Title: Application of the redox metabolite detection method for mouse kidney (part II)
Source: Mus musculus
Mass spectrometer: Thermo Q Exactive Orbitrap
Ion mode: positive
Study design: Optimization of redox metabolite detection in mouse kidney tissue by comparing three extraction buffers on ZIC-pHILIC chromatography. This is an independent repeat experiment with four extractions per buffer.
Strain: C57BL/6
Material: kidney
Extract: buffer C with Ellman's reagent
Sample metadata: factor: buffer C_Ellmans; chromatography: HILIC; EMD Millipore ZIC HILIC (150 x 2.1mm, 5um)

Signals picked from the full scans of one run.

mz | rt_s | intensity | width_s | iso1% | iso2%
724.528 | 110 | 1.9e6 | 17 | 44 | 16
864.590 | 110 | 1.1e6 | 10 | 66 | -
806.569 | 111 | 2.4e8 | 16 | 51 | 24
834.600 | 111 | 2.1e7 | 17 | 50 | -
818.605 | 111 | 2.1e7 | 17 | 55 | 22
764.558 | 111 | 1.4e7 | 17 | 48 | -
790.574 | 111 | 1.3e7 | 16 | 45 | -
89.618 | 111 | 7.5e6 | 16 | - | -
89.617 | 111 | 7.2e6 | 16 | - | -
778.574 | 111 | 5.7e6 | 17 | 56 | 10
89.730 | 111 | 3.8e6 | 14 | 8 | -
730.539 | 111 | 1.3e6 | 17 | - | -
828.552 | 111 | 1.2e6 | 19 | 74 | -
778.538 | 111 | 1.1e6 | 16 | 51 | -
89.842 | 111 | 1.0e6 | 16 | - | -
610.184 | 111 | 1.0e6 | 14 | 52 | 37
792.590 | 113 | 2.0e8 | 17 | 51 | 15
782.569 | 113 | 9.1e7 | 17 | 48 | -
758.569 | 113 | 7.7e7 | 20 | 46 | -
760.584 | 113 | 3.6e7 | 23 | 44 | 11
810.600 | 113 | 2.3e7 | 19 | 45 | 18
786.600 | 113 | 1.7e7 | 23 | 50 | -
780.553 | 113 | 1.0e7 | 17 | 51 | -
88.065 | 113 | 6.5e6 | 17 | - | -
756.554 | 113 | 6.0e6 | 17 | 45 | -
88.063 | 113 | 5.8e6 | 17 | - | -
89.728 | 113 | 3.5e6 | 7 | 9 | -
88.176 | 113 | 3.1e6 | 17 | - | -
86.952 | 113 | 2.8e6 | 17 | 8 | -
88.175 | 113 | 2.8e6 | 12 | - | -
86.950 | 113 | 2.6e6 | 17 | 9 | -
84.285 | 113 | 2.4e6 | 22 | - | -
84.283 | 113 | 2.0e6 | 19 | - | -
745.593 | 113 | 1.6e6 | 16 | - | -
87.063 | 113 | 1.3e6 | 17 | - | -
87.062 | 113 | 1.2e6 | 17 | - | -
820.583 | 113 | 1.1e6 | 16 | - | -
84.396 | 113 | 1.0e6 | 19 | - | -
822.597 | 113 | 1.0e6 | 14 | 62 | -
734.569 | 114 | 3.0e7 | 30 | 44 | -
768.589 | 114 | 8.0e6 | 19 | 50 | 18
732.554 | 114 | 8.0e6 | 20 | 44 | -
718.574 | 114 | 1.2e6 | 28 | 43 | -
393.286 | 116 | 1.0e7 | 13 | 22 | -
442.037 | 116 | 3.2e6 | 10 | 20 | -
421.317 | 116 | 2.1e6 | 13 | - | -
747.609 | 116 | 1.3e6 | 28 | - | -
788.612 | 117 | 3.5e6 | 29 | 36 | 8
744.590 | 117 | 3.0e6 | 25 | - | -
304.175 | 117 | 2.8e6 | 10 | 16 | -
376.259 | 117 | 2.0e6 | 13 | 21 | -
470.069 | 117 | 1.2e6 | 12 | 30 | -
811.666 | 119 | 1.3e6 | 58 | 51 | -
689.559 | 119 | 1.1e6 | 17 | - | -
650.438 | 119 | 1.0e6 | 12 | - | -
701.559 | 120 | 2.2e7 | 22 | 45 | -
746.605 | 120 | 3.3e6 | 28 | - | -
706.539 | 120 | 2.1e6 | 22 | - | -
583.324 | 120 | 1.6e6 | 16 | 40 | -
78.174 | 120 | 1.2e6 | 42 | - | -
720.590 | 120 | 1.2e6 | 45 | - | -
456.405 | 120 | 1.0e6 | 10 | 28 | -
703.575 | 122 | 3.9e7 | 42 | 43 | 11
526.293 | 122 | 6.8e6 | 13 | 30 | 5
601.335 | 122 | 1.6e6 | 12 | 31 | -
538.387 | 122 | 1.2e6 | 20 | - | -
568.340 | 123 | 1.6e7 | 15 | 30 | 6
454.389 | 123 | 3.1e6 | 12 | 34 | -
502.293 | 123 | 2.9e6 | 15 | 29 | -
552.403 | 123 | 1.8e6 | 16 | 38 | -
550.387 | 123 | 1.3e6 | 9 | - | -
524.371 | 124 | 9.4e7 | 17 | 28 | 5
522.356 | 124 | 2.7e7 | 16 | 29 | -
544.340 | 124 | 1.2e7 | 16 | 31 | -
428.374 | 124 | 9.9e6 | 16 | 27 | 6
448.342 | 124 | 8.6e6 | 15 | 48 | -
482.324 | 124 | 3.5e6 | 20 | 34 | -
546.356 | 124 | 3.3e6 | 16 | 27 | -
452.373 | 124 | 2.8e6 | 12 | 31 | -
191.164 | 124 | 2.5e6 | 9 | - | -
450.358 | 124 | 2.0e6 | 16 | - | -
422.326 | 124 | 1.2e6 | 16 | - | -
184.074 | 124 | 1.2e6 | 22 | - | -
520.340 | 126 | 4.2e7 | 16 | 30 | -
426.358 | 126 | 1.6e7 | 16 | 28 | -
424.342 | 126 | 1.4e7 | 16 | 27 | -
510.356 | 126 | 2.9e6 | 16 | - | -
113.060 | 126 | 2.2e6 | 9 | - | -
480.308 | 126 | 1.8e6 | 15 | - | -
472.342 | 126 | 1.6e6 | 15 | 28 | -
508.376 | 126 | 1.6e6 | 15 | - | -
446.326 | 126 | 1.2e6 | 16 | - | -
478.293 | 126 | 1.0e6 | 17 | - | -
400.342 | 127 | 3.5e7 | 17 | 24 | 4
238.111 | 127 | 4.9e6 | 6 | - | -
454.293 | 127 | 3.8e6 | 19 | 33 | -
236.149 | 127 | 1.7e6 | 9 | - | -
219.122 | 127 | 1.4e6 | 9 | - | -
542.324 | 127 | 1.2e6 | 16 | - | -
252.078 | 127 | 1.1e6 | 12 | - | -
125.015 | 129 | 1.5e7 | 6 | - | -
494.324 | 129 | 2.7e6 | 15 | 31 | -
496.340 | 130 | 2.2e8 | 16 | 25 | 4
220.088 | 130 | 3.2e6 | 13 | 21 | -
396.310 | 130 | 2.2e6 | 12 | 39 | -
238.099 | 132 | 1.4e9 | 13 | 14 | 32
482.361 | 132 | 1.0e7 | 17 | 31 | -
239.097 | 132 | 6.2e6 | 12 | - | -
398.326 | 132 | 6.1e6 | 16 | 32 | -
518.322 | 132 | 2.8e6 | 17 | 29 | -
241.093 | 132 | 1.9e6 | 13 | - | -
235.090 | 132 | 1.4e6 | 15 | - | -
468.309 | 132 | 1.1e6 | 10 | - | -
116.062 | 132 | 1.0e6 | 4 | - | -
125.015 | 133 | 1.8e7 | 10 | 9 | 28
372.311 | 133 | 7.8e6 | 13 | 23 | -
370.295 | 133 | 2.6e6 | 13 | 22 | -
368.279 | 133 | 1.4e6 | 16 | - | -
115.054 | 133 | 1.3e6 | 10 | - | -
179.062 | 135 | 5.4e6 | 18 | 13 | 32
163.031 | 135 | 1.1e6 | 15 | - | -
238.000 | 136 | 1.6e6 | 16 | - | -
207.057 | 138 | 1.6e7 | 18 | 14 | 30
416.337 | 138 | 1.4e6 | 15 | - | -
257.094 | 138 | 1.4e6 | 18 | - | -
224.083 | 139 | 1.6e8 | 13 | 13 | 32
343.295 | 139 | 2.4e6 | 12 | 20 | -
344.279 | 139 | 2.3e6 | 12 | 18 | -
400.116 | 139 | 2.0e6 | 9 | - | -
135.102 | 141 | 5.6e6 | 6 | 8 | -
224.075 | 142 | 1.1e6 | 10 | - | -
152.128 | 142 | 1.0e6 | 12 | - | -
254.094 | 143 | 3.0e7 | 19 | 14 | 31
253.100 | 143 | 4.3e6 | 9 | - | -
251.085 | 143 | 2.1e6 | 9 | 20 | -
241.179 | 143 | 1.2e6 | 9 | - | -
188.074 | 145 | 6.7e6 | 7 | 9 | -
230.139 | 145 | 2.9e6 | 6 | - | -
316.248 | 145 | 1.8e6 | 9 | 22 | -
333.021 | 145 | 1.7e6 | 10 | - | -
430.126 | 146 | 6.1e6 | 7 | 22 | 34
226.143 | 146 | 1.8e6 | 6 | - | -
174.112 | 146 | 1.5e6 | 6 | - | -
300.201 | 146 | 1.1e6 | 7 | - | -
314.232 | 146 | 1.1e6 | 7 | - | -
416.111 | 148 | 2.8e7 | 6 | 19 | 29
239.066 | 148 | 5.4e6 | 7 | 13 | 4
619.164 | 148 | 2.9e6 | 16 | 43 | 9
192.159 | 148 | 2.8e6 | 7 | - | -
461.168 | 148 | 2.6e6 | 7 | 18 | 32
239.148 | 148 | 1.9e6 | 6 | - | -
223.052 | 148 | 1.6e6 | 13 | - | -
231.170 | 148 | 1.2e6 | 9 | - | -
216.123 | 148 | 1.2e6 | 6 | - | -
438.093 | 148 | 1.0e6 | 6 | - | -
288.217 | 149 | 2.9e6 | 6 | - | -
813.684 | 149 | 1.4e6 | 67 | - | -
172.097 | 149 | 1.2e6 | 6 | - | -
285.064 | 149 | 1.2e6 | 12 | - | -
240.078 | 152 | 3.9e7 | 16 | 14 | 34
195.123 | 155 | 9.2e6 | 13 | 8 | -
237.105 | 155 | 7.6e6 | 19 | - | -
221.111 | 158 | 3.6e8 | 19 | 13 | 4
222.109 | 158 | 1.9e6 | 21 | - | -
74.096 | 163 | 1.4e7 | 22 | - | -
151.096 | 165 | 3.4e6 | 6 | - | -
240.060 | 165 | 1.2e6 | 21 | 17 | -
238.063 | 167 | 3.5e6 | 22 | - | -
151.096 | 170 | 1.3e7 | 6 | 7 | 1
168.123 | 173 | 5.6e6 | 12 | 7 | -
170.045 | 173 | 3.3e6 | 16 | 9 | -
251.123 | 173 | 2.6e6 | 18 | 9 | -
188.055 | 173 | 2.6e6 | 18 | - | -
260.185 | 177 | 3.5e6 | 19 | 14 | -
316.212 | 177 | 3.3e6 | 22 | 17 | -
74.097 | 182 | 1.2e7 | 6 | - | -
144.982 | 182 | 2.6e6 | 31 | - | -
146.980 | 182 | 1.2e6 | 35 | - | -
123.055 | 185 | 9.7e7 | 4 | 3 | -
123.050 | 189 | 1.5e6 | 13 | - | -
155.081 | 189 | 1.3e6 | 19 | 9 | -
148.043 | 191 | 9.6e6 | 7 | - | -
123.055 | 192 | 3.2e8 | 9 | 0 | -
124.059 | 193 | 2.2e7 | 13 | 3 | -
123.051 | 195 | 2.3e6 | 12 | - | -
477.950 | 195 | 1.6e6 | 26 | 19 | 16
205.064 | 196 | 1.6e6 | 18 | - | -
148.043 | 198 | 1.3e7 | 12 | 5 | 4
153.066 | 198 | 4.3e6 | 18 | 9 | -
451.265 | 199 | 1.1e6 | 17 | 29 | -
250.093 | 204 | 1.4e7 | 16 | 11 | -
246.170 | 205 | 4.5e6 | 19 | 12 | -
474.009 | 207 | 1.8e7 | 15 | 19 | 12
878.878 | 208 | 1.1e6 | 10 | 42 | 36
466.908 | 209 | 2.9e6 | 13 | 16 | 17
226.144 | 209 | 2.1e6 | 26 | 15 | -
427.117 | 209 | 1.2e6 | 22 | - | -
445.978 | 211 | 8.7e7 | 22 | 17 | 12
450.933 | 211 | 7.4e6 | 13 | 18 | 13
846.906 | 211 | 1.6e6 | 10 | 36 | 25
185.092 | 220 | 7.0e6 | 19 | 10 | 1
442.037 | 233 | 8.7e6 | 33 | 17 | -
414.043 | 233 | 1.2e6 | 30 | - | -
232.154 | 234 | 2.5e7 | 22 | 12 | 1
413.983 | 241 | 2.0e6 | 26 | - | -
136.062 | 241 | 1.8e6 | 10 | - | -
414.029 | 246 | 2.1e6 | 19 | - | -
269.101 | 246 | 1.3e6 | 25 | - | -
413.969 | 246 | 1.1e6 | 26 | - | -
268.104 | 247 | 9.0e7 | 25 | 11 | 1
414.035 | 247 | 2.7e6 | 30 | - | -
414.006 | 251 | 4.7e8 | 32 | 18 | 8
809.978 | 251 | 1.4e7 | 26 | 35 | 24
378.968 | 251 | 2.4e6 | 30 | - | -
172.097 | 253 | 1.6e6 | 20 | 8 | -
180.087 | 256 | 2.6e6 | 38 | 7 | -
189.123 | 256 | 1.2e6 | 20 | 9 | -
190.107 | 256 | 1.0e6 | 33 | 9 | -
418.961 | 257 | 9.7e6 | 67 | 17 | 8
814.934 | 257 | 7.3e6 | 68 | 35 | 22
670.988 | 257 | 1.0e6 | 16 | 35 | 19
275.015 | 260 | 6.9e6 | 17 | 8 | 10
257.113 | 260 | 4.3e6 | 19 | 13 | -
217.118 | 260 | 2.7e6 | 17 | 9 | -
434.935 | 260 | 2.5e6 | 86 | - | -
220.118 | 263 | 3.0e7 | 20 | 10 | 1
136.062 | 263 | 1.9e7 | 7 | - | -
139.050 | 267 | 1.3e6 | 17 | 9 | -
136.062 | 272 | 3.1e7 | 12 | 6 | -
176.092 | 272 | 3.5e6 | 22 | 8 | -
166.086 | 279 | 1.3e7 | 6 | - | -
114.066 | 286 | 1.9e7 | 19 | 4 | -
218.139 | 286 | 1.7e7 | 20 | 11 | 1
416.111 | 288 | 2.9e6 | 25 | 19 | 30
212.095 | 288 | 2.8e6 | 66 | - | -
141.066 | 288 | 2.0e6 | 28 | - | -
301.049 | 288 | 1.2e6 | 35 | 14 | -
166.086 | 289 | 4.3e7 | 10 | - | -
158.118 | 289 | 8.5e6 | 9 | - | -
137.046 | 289 | 1.2e6 | 16 | - | -
166.086 | 295 | 5.1e7 | 12 | 10 | -
120.081 | 295 | 1.5e7 | 20 | 9 | -
158.118 | 295 | 1.3e7 | 6 | 9 | -
129.105 | 295 | 1.4e6 | 15 | - | -
413.138 | 295 | 1.1e6 | 23 | 23 | -
176.113 | 297 | 6.0e6 | 20 | - | -
113.035 | 297 | 2.3e6 | 20 | 6 | -
245.077 | 297 | 1.2e6 | 20 | 10 | -
148.060 | 302 | 1.8e6 | 47 | 7 | -
302.125 | 304 | 4.9e6 | 12 | 16 | 2
201.052 | 304 | 1.5e6 | 34 | 6 | -
360.202 | 304 | 1.1e6 | 32 | - | -
137.040 | 304 | 1.1e6 | 7 | - | -
427.074 | 307 | 1.4e6 | 25 | - | -
159.028 | 308 | 5.7e6 | 9 | - | -
137.053 | 308 | 1.4e6 | 16 | - | -
137.046 | 311 | 2.7e8 | 12 | 6 | -
182.104 | 314 | 1.4e7 | 22 | 8 | -
138.043 | 314 | 3.8e6 | 17 | 5 | -
137.041 | 314 | 2.0e6 | 10 | - | -
137.051 | 314 | 1.9e6 | 20 | - | -
362.086 | 314 | 1.3e6 | 42 | 17 | -
273.084 | 316 | 5.4e6 | 19 | 11 | -
295.066 | 318 | 5.9e6 | 16 | 11 | -
175.002 | 320 | 1.2e6 | 26 | 9 | 11
159.028 | 321 | 1.0e7 | 20 | 5 | -
268.140 | 327 | 4.5e6 | 13 | 13 | -
401.251 | 327 | 2.5e6 | 22 | 19 | 4
132.102 | 329 | 1.8e7 | 9 | - | -
86.096 | 330 | 2.9e6 | 10 | - | -
144.102 | 333 | 4.9e7 | 21 | 8 | -
262.165 | 333 | 1.3e7 | 23 | 12 | 1
121.072 | 333 | 3.5e6 | 19 | - | -
217.068 | 333 | 1.1e6 | 18 | 9 | -
148.060 | 333 | 1.1e6 | 22 | - | -
321.042 | 333 | 1.1e6 | 18 | - | -
132.102 | 335 | 2.5e7 | 13 | 6 | -
139.119 | 335 | 2.2e6 | 21 | - | -
226.025 | 335 | 1.0e6 | 23 | - | -
86.096 | 336 | 3.8e6 | 10 | 6 | -
298.114 | 336 | 1.4e6 | 21 | 13 | -
229.118 | 336 | 1.1e6 | 22 | - | -
212.113 | 337 | 1.3e6 | 21 | 8 | -
84.044 | 340 | 1.7e6 | 7 | - | -
130.050 | 345 | 1.8e7 | 10 | - | -
271.140 | 346 | 2.6e6 | 32 | - | -
76.076 | 346 | 1.3e6 | 12 | - | -
130.050 | 349 | 2.2e7 | 16 | 6 | -
145.049 | 349 | 8.4e6 | 23 | 6 | -
186.112 | 349 | 1.1e6 | 20 | - | -
204.123 | 351 | 3.2e8 | 19 | 10 | 1
162.076 | 351 | 3.1e8 | 25 | 6 | 1
116.071 | 351 | 1.2e7 | 22 | 7 | -
84.044 | 351 | 3.3e6 | 20 | - | -
307.044 | 351 | 2.2e6 | 38 | - | -
163.073 | 351 | 1.3e6 | 23 | - | -
367.005 | 351 | 1.0e6 | 16 | - | -
118.081 | 354 | 2.5e6 | 7 | - | -
130.086 | 354 | 1.5e6 | 22 | - | -
193.155 | 354 | 1.4e6 | 13 | - | -
86.096 | 354 | 1.3e6 | 7 | - | -
162.070 | 355 | 2.0e6 | 18 | - | -
204.115 | 355 | 2.0e6 | 16 | - | -
204.133 | 355 | 1.9e6 | 20 | - | -
119.090 | 357 | 2.9e7 | 9 | - | -
430.157 | 357 | 1.9e7 | 20 | 21 | 4
137.046 | 358 | 1.0e8 | 26 | - | -
269.088 | 358 | 6.4e7 | 25 | 11 | 1
559.151 | 358 | 6.2e6 | 22 | 27 | -
314.146 | 358 | 5.9e6 | 26 | 14 | -
472.125 | 358 | 2.2e6 | 26 | 18 | -
321.202 | 358 | 2.1e6 | 13 | - | -
407.185 | 358 | 1.5e6 | 23 | 26 | -
138.043 | 358 | 1.4e6 | 25 | - | -
118.086 | 361 | 8.2e8 | 10 | 0 | -
198.087 | 361 | 1.9e6 | 10 | - | -
219.097 | 361 | 1.1e6 | 9 | - | -
537.169 | 362 | 4.3e6 | 19 | 22 | -
132.102 | 364 | 1.1e7 | 13 | - | -
138.049 | 364 | 5.7e6 | 26 | - | -
141.066 | 364 | 2.1e6 | 9 | - | -
118.079 | 364 | 1.2e6 | 20 | - | -
118.097 | 364 | 1.1e6 | 12 | - | -
235.165 | 365 | 2.2e7 | 16 | 13 | -
86.096 | 365 | 1.9e6 | 12 | - | -
267.134 | 365 | 1.8e6 | 12 | 14 | -
118.086 | 367 | 9.7e8 | 12 | 6 | -
291.070 | 367 | 1.0e7 | 34 | 12 | 2
119.083 | 367 | 3.8e6 | 21 | 7 | -
473.178 | 368 | 2.4e6 | 13 | 22 | -
118.051 | 370 | 1.7e6 | 6 | - | -
118.121 | 371 | 2.0e6 | 9 | - | -
150.058 | 374 | 3.0e7 | 18 | 5 | 5
74.096 | 374 | 4.8e6 | 7 | - | -
133.032 | 374 | 4.0e6 | 15 | 5 | -
248.149 | 376 | 2.7e7 | 19 | 11 | 1
205.097 | 376 | 1.1e7 | 18 | 13 | -
188.071 | 376 | 5.5e6 | 18 | 11 | -
156.072 | 376 | 3.2e6 | 16 | - | -
189.087 | 377 | 8.7e6 | 13 | 8 | -
211.069 | 377 | 1.3e6 | 15 | - | -
74.096 | 380 | 4.7e6 | 92 | - | -
393.169 | 386 | 1.8e6 | 18 | - | -
139.050 | 386 | 1.5e6 | 16 | 6 | -
339.059 | 386 | 1.4e6 | 16 | 11 | -
204.044 | 387 | 8.2e6 | 153 | 7 | -
138.055 | 389 | 5.0e7 | 19 | 7 | -
157.061 | 392 | 4.0e6 | 9 | 8 | -
187.037 | 395 | 7.4e6 | 16 | 4 | 1
113.000 | 395 | 3.3e6 | 16 | - | -
232.094 | 395 | 1.5e6 | 15 | 6 | -
157.061 | 396 | 4.2e6 | 7 | 8 | -
204.087 | 396 | 4.0e6 | 24 | 7 | -
209.018 | 396 | 2.3e6 | 15 | 5 | -
222.097 | 396 | 2.1e6 | 21 | 9 | -
186.076 | 396 | 1.0e6 | 25 | 10 | -
244.079 | 398 | 2.0e6 | 28 | 8 | -
191.103 | 398 | 1.1e6 | 21 | 8 | -
295.129 | 405 | 1.7e6 | 19 | 13 | -
261.144 | 407 | 4.2e6 | 18 | 11 | 2
226.026 | 407 | 2.8e6 | 54 | 7 | 5
301.151 | 410 | 1.1e6 | 16 | 11 | -
148.097 | 411 | 1.2e6 | 21 | 7 | -
155.010 | 413 | 3.7e6 | 7 | - | -
104.071 | 416 | 5.4e6 | 21 | 5 | -
127.050 | 416 | 1.5e6 | 18 | 7 | -
72.081 | 419 | 1.6e6 | 7 | - | -
616.177 | 422 | 2.1e6 | 83 | 41 | 10
170.092 | 423 | 9.9e7 | 19 | 8 | -
124.087 | 423 | 4.2e6 | 21 | 7 | -
130.086 | 423 | 3.7e6 | 21 | 7 | -
137.046 | 423 | 2.0e6 | 10 | - | -
171.090 | 423 | 1.0e6 | 21 | 8 | -
177.087 | 425 | 1.3e6 | 18 | 6 | -
124.100 | 425 | 1.1e6 | 18 | - | -
304.175 | 426 | 5.5e6 | 16 | 16 | 2
72.081 | 426 | 2.0e6 | 13 | 5 | -
120.066 | 428 | 1.5e6 | 27 | 6 | -
350.977 | 429 | 1.7e6 | 19 | - | -
306.081 | 429 | 1.2e6 | 21 | 10 | -
137.046 | 434 | 2.3e6 | 10 | - | -
244.094 | 435 | 5.5e6 | 16 | 8 | -
284.099 | 435 | 4.9e6 | 21 | 10 | 1
152.057 | 435 | 1.7e6 | 46 | 7 | -
786.165 | 437 | 6.5e6 | 16 | 33 | 7
133.061 | 441 | 1.9e6 | 9 | - | -
885.135 | 441 | 1.2e6 | 16 | 36 | 16
394.164 | 443 | 2.2e6 | 16 | 18 | 3
192.123 | 443 | 1.3e6 | 18 | 12 | -
70.065 | 444 | 1.5e6 | 19 | - | -
116.071 | 445 | 7.1e7 | 19 | 0 | 1
122.084 | 445 | 8.8e6 | 19 | - | -
117.074 | 445 | 4.3e6 | 19 | 3 | -
556.082 | 447 | 4.8e6 | 13 | 20 | 9
133.061 | 448 | 2.5e6 | 7 | 5 | -
115.050 | 448 | 1.7e6 | 18 | - | -
160.097 | 450 | 2.5e6 | 19 | 9 | -
198.089 | 450 | 1.6e6 | 18 | 6 | -
182.081 | 451 | 1.7e7 | 21 | 10 | 1
165.055 | 451 | 2.6e6 | 21 | 10 | -
